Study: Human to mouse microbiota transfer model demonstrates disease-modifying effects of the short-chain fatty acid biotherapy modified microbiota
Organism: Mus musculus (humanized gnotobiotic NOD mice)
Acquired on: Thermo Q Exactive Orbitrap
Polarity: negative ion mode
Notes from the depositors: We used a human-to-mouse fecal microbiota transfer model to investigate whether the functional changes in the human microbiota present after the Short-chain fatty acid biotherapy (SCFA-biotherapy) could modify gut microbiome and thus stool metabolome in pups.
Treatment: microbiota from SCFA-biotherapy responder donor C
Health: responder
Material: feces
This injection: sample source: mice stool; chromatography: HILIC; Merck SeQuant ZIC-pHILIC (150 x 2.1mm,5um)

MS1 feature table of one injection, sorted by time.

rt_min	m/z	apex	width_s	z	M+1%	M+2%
16.64	200.9418	6.5e5	79	-	-	-
16.64	238.8590	5.4e5	41	-	-	-
16.64	170.9699	3.8e5	16	-	-	-
16.66	198.9052	2.5e6	51	-	-	-
16.67	353.0722	1.8e6	34	1	18	-
16.67	154.9154	1.3e6	49	-	-	-
16.67	451.3286	1.1e6	83	-	-	-
16.67	336.8185	3.8e5	37	-	-	-
16.67	217.0049	3.7e5	14	-	-	-
16.69	298.8617	4.6e5	44	-	-	-
16.69	276.8536	3.7e5	45	-	-	-
16.69	176.9861	3.0e5	14	-	-	-
16.71	316.0789	7.0e5	14	1	16	-
16.71	216.9157	6.8e5	53	-	-	-
16.71	488.3086	5.0e5	172	-	-	-
16.72	236.8611	2.3e6	43	-	-	-
16.72	193.0353	2.3e6	39	-	-	-
16.72	280.0130	1.4e6	13	1	12	-
16.72	260.9056	9.2e5	50	-	-	-
16.74	220.8871	1.7e6	60	-	-	-
16.74	96.9696	6.3e5	14	-	-	-
16.74	133.0248	4.7e5	14	-	-	-
16.74	133.0059	4.4e5	16	-	-	-
16.74	132.9998	2.9e5	8	-	-	-
16.75	95.9856	2.9e6	67	-	-	-
16.75	247.1299	2.2e6	17	1	12	-
16.75	139.5029	6.4e5	12	-	-	-
16.75	260.0415	6.0e5	12	-	-	-
16.75	203.1036	3.6e5	25	-	-	-
16.75	141.9736	3.6e5	66	-	-	-
16.75	133.0315	3.5e5	17	-	-	-
16.75	490.1791	3.4e5	17	-	-	-
16.77	118.9576	1.2e6	67	-	-	-
16.77	513.3288	6.1e5	89	-	-	-
16.77	285.0859	4.5e5	14	-	-	-
16.77	200.9032	3.6e5	47	-	-	-
16.78	229.0464	6.4e5	19	-	-	-
16.78	541.1167	3.2e5	36	-	-	-
16.81	255.0752	1.2e6	14	1	12	-
16.83	487.3054	1.6e6	175	-	-	-
16.83	273.0617	7.1e5	17	-	-	-
16.83	96.9696	6.3e5	5	-	-	-
16.83	489.3027	5.4e5	169	-	-	-
16.83	677.4961	3.6e5	78	1	44	-
16.83	714.4767	3.1e5	103	-	-	-
16.83	357.1533	2.9e5	21	1	28	-
16.83	739.4973	2.9e5	97	-	-	-
16.84	394.1841	3.9e5	22	-	-	-
16.84	194.9968	3.0e5	15	-	-	-
16.84	245.0898	2.9e5	15	-	-	-
16.86	345.2142	4.3e5	16	-	-	-
16.86	239.1016	3.2e5	14	-	-	-
16.90	283.0816	6.6e5	15	-	-	-
16.90	279.0173	5.8e5	22	-	-	-
16.90	189.0517	3.1e5	19	-	-	-
16.90	318.0953	2.8e5	17	-	-	-
16.92	446.1890	3.0e5	22	-	-	-
16.93	217.0354	4.8e5	17	-	-	-
16.96	340.1251	2.9e5	26	1	16	-
16.96	360.1353	2.8e5	17	-	-	-
17.00	289.1519	2.2e6	15	1	13	-
17.00	275.0886	7.9e5	15	-	-	-
17.00	713.4735	6.9e5	114	-	-	-
17.00	327.1082	2.9e5	14	-	-	-
17.01	307.0718	1.8e6	17	1	11	-
17.01	287.0523	8.1e5	20	1	11	-
17.01	455.1891	3.0e5	25	1	22	-
17.01	715.4720	2.9e5	109	-	-	-
17.03	301.0564	5.3e5	19	-	-	-
17.03	397.2089	4.7e5	17	1	29	-
17.03	740.4940	4.1e5	158	-	-	-
17.04	277.1404	4.9e5	23	-	-	-
17.06	96.9696	7.9e5	106	-	-	-
17.06	351.0387	2.8e5	30	-	-	-
17.07	263.1148	5.7e5	20	-	-	-
17.07	233.1141	3.4e5	15	-	-	-
17.09	355.1034	8.7e5	14	1	18	-
17.09	635.2037	4.5e5	62	-	-	-
17.09	515.1249	3.9e5	58	-	-	-
17.12	343.0893	4.0e5	16	-	-	-
17.12	390.1450	3.0e5	19	-	-	-
17.13	347.1208	5.5e5	12	1	20	-
17.13	261.0727	4.3e5	18	-	-	-
17.13	438.1260	3.5e5	27	1	23	-
17.15	450.2093	8.1e5	19	-	-	-
17.15	299.1362	5.0e5	15	1	16	-
17.15	259.0229	5.0e5	14	-	-	-
17.15	339.1287	3.1e5	15	-	-	-
17.16	666.2177	5.1e5	37	-	-	-
17.16	322.0778	3.4e5	22	-	-	-
17.18	291.1563	5.9e5	15	1	13	-
17.18	797.2562	4.3e5	34	-	-	-
17.18	405.0708	3.4e5	20	-	-	-
17.21	665.2143	1.7e6	40	-	-	-
17.21	400.1471	9.1e5	17	1	20	-
17.21	372.1048	8.2e5	26	1	16	-
17.21	333.1415	4.9e5	15	-	-	-
17.23	389.1676	6.7e5	22	1	16	-
17.26	325.1076	4.5e5	15	1	16	-
17.27	451.1910	4.4e5	41	1	26	-
17.32	191.0197	3.9e5	18	-	-	-
17.35	152.9863	5.6e5	14	-	-	-
17.36	276.0724	6.3e5	19	-	-	-
17.38	827.2672	8.2e5	31	1	35	13
17.38	959.3095	3.1e5	33	1	50	-
17.40	226.0356	6.9e5	14	1	12	-
17.41	275.1362	1.0e6	15	1	12	-
17.41	179.0561	8.9e5	16	1	7	-
17.41	345.1089	3.2e5	22	-	-	-
17.43	351.0979	6.5e5	19	1	17	-
17.43	461.1886	4.4e5	32	-	-	-
17.43	411.1077	3.9e5	17	1	17	-
17.44	420.1556	3.0e6	28	1	18	6
17.46	308.1545	8.2e5	23	1	19	-
17.46	398.1925	4.1e5	16	-	-	-
17.50	381.1083	2.1e6	18	1	15	6
17.50	251.1400	2.9e5	22	-	-	-
17.52	989.3198	4.7e5	27	1	45	18
17.53	341.1090	9.0e5	17	1	13	-
17.53	278.0452	4.8e5	15	-	-	-
17.53	190.0507	3.7e5	19	2	19	-
17.55	424.1952	3.1e5	18	-	-	-
17.55	198.0407	2.9e5	26	-	-	-
17.64	188.0200	3.0e5	15	-	-	-
17.66	456.1358	5.5e5	19	1	23	-
17.66	275.0888	4.0e5	17	-	-	-
17.66	241.0595	3.8e5	13	-	-	-
17.66	265.1557	2.9e5	36	-	-	-
17.67	319.1623	1.7e6	14	-	-	-
17.72	233.1142	8.9e5	15	1	9	-
17.72	225.0857	6.4e5	14	1	9	-
17.74	305.0337	1.7e6	17	1	14	4
17.74	251.0231	7.7e5	15	1	12	-
17.74	333.1415	3.6e5	17	1	17	-
17.75	213.0074	6.8e5	20	-	-	-
17.75	270.0617	3.3e5	15	-	-	-
17.83	205.0352	5.0e5	16	-	-	-
17.84	261.0729	3.7e5	16	-	-	-
17.84	262.9938	2.9e5	13	-	-	-
17.86	454.2054	2.4e6	22	1	23	-
17.86	389.1675	3.6e5	22	1	20	-
17.88	305.1467	4.8e5	14	-	-	-
17.88	405.0707	4.5e5	27	1	19	-
17.89	387.0602	1.2e6	30	1	15	6
17.91	246.0619	1.4e6	15	1	8	-
17.91	379.0928	4.8e5	17	1	10	-
17.95	178.9655	4.6e5	16	-	-	-
17.97	263.0409	5.1e5	15	1	10	-
17.97	225.0404	4.9e5	20	1	11	-
18.00	152.9863	1.1e6	14	-	-	-
18.02	262.0568	1.2e6	24	-	-	-
18.05	380.0765	5.3e5	19	-	-	-
18.08	231.0510	2.8e5	16	-	-	-
18.13	189.0880	1.8e6	14	1	8	-
18.13	225.0074	1.4e6	15	-	-	-
18.14	479.1991	1.0e6	32	1	23	5
18.16	199.9693	2.9e5	14	-	-	-
18.17	243.0179	1.2e6	18	1	7	-
18.23	96.9600	1.2e6	13	-	-	-
18.23	381.1082	8.0e5	17	1	15	-
18.23	292.0674	3.3e5	19	-	-	-
18.33	244.1666	8.2e5	29	-	-	-
18.36	168.9812	1.5e6	14	1	4	5
18.36	217.9764	4.0e5	17	-	-	-
18.38	241.0023	4.5e5	19	1	7	6
18.39	514.3246	1.2e6	172	-	-	-
18.39	357.1395	6.5e5	19	1	13	-
18.45	244.0462	7.3e5	23	-	-	-
18.45	515.3276	3.2e5	162	-	-	-
18.49	189.0404	3.6e5	17	1	10	-
18.50	297.0646	3.7e5	21	-	-	-
18.58	205.0353	7.8e5	19	-	-	-
18.61	286.0237	3.1e5	16	-	-	-
18.67	268.0462	7.0e5	13	-	-	-
18.67	358.0893	6.6e5	18	1	17	-
18.67	173.0090	6.0e5	15	1	9	-
18.67	188.0564	5.6e5	11	1	6	-
18.67	419.1307	5.4e5	17	1	19	-
18.67	281.0319	5.1e5	19	1	14	-
18.67	337.0777	3.0e5	13	1	15	20
18.69	279.0179	1.5e6	15	-	-	-
18.69	232.0458	4.1e5	13	-	-	-
18.69	111.0086	3.1e5	24	-	-	-
18.69	256.0461	3.1e5	15	-	-	-
18.69	286.0565	3.0e5	14	-	-	-
18.69	248.0411	3.0e5	12	1	19	-
18.70	182.9967	8.4e5	11	-	-	-
18.70	260.0410	7.8e5	18	1	11	-
18.70	222.9916	3.7e5	15	-	-	-
18.70	305.0629	2.7e5	12	-	-	-
18.72	220.9761	1.2e6	22	1	8	5
18.72	465.1147	3.3e5	15	-	-	-
18.73	301.0231	7.7e5	11	1	9	7
18.73	278.0516	4.8e5	18	-	-	-
18.73	198.9917	3.7e5	10	-	-	-
18.75	157.0141	1.1e6	16	-	-	-
18.75	88.9879	6.0e5	14	-	-	-
18.75	208.9761	3.7e5	12	-	-	-
18.77	98.9558	8.3e5	17	-	-	-
18.77	192.9100	2.8e5	32	-	-	-
